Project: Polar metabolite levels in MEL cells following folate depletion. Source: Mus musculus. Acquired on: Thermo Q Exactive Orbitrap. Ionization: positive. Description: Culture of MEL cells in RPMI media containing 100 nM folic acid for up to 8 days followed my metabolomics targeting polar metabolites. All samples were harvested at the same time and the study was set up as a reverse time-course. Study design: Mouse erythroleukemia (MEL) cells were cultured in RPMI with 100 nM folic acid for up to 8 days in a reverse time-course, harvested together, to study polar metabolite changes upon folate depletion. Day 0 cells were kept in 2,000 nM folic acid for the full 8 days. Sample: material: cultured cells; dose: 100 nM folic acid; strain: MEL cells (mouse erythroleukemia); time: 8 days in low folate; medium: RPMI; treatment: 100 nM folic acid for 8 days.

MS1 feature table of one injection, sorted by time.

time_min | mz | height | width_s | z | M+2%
20.26 | 85.076 | 7.6e4 | 10 | - | -
20.33 | 74.060 | 8.2e4 | 38 | - | -
20.33 | 84.044 | 8.0e4 | 23 | - | -
20.41 | 115.123 | 6.0e5 | 17 | 1 | -
20.41 | 88.076 | 3.2e5 | 18 | - | -
20.41 | 72.081 | 2.5e5 | 17 | - | -
20.41 | 102.128 | 1.9e5 | 17 | - | -
20.41 | 89.107 | 1.7e5 | 15 | - | -
20.41 | 87.092 | 1.5e5 | 12 | - | -
20.41 | 90.091 | 1.5e5 | 12 | - | -
20.41 | 83.060 | 8.1e4 | 11 | - | -
20.41 | 117.139 | 7.0e4 | 15 | - | -
20.48 | 152.047 | 5.8e5 | 87 | - | -
20.51 | 322.832 | 7.2e4 | 18 | - | -
20.56 | 124.087 | 2.4e5 | 6 | - | -
20.59 | 306.858 | 5.7e4 | 5 | - | -
20.66 | 266.865 | 1.4e5 | 23 | - | -
20.68 | 257.153 | 5.9e4 | 5 | - | -
20.74 | 291.640 | 1.5e5 | 6 | - | -
20.76 | 102.128 | 9.4e4 | 14 | - | -
20.89 | 143.040 | 7.1e5 | 44 | - | -
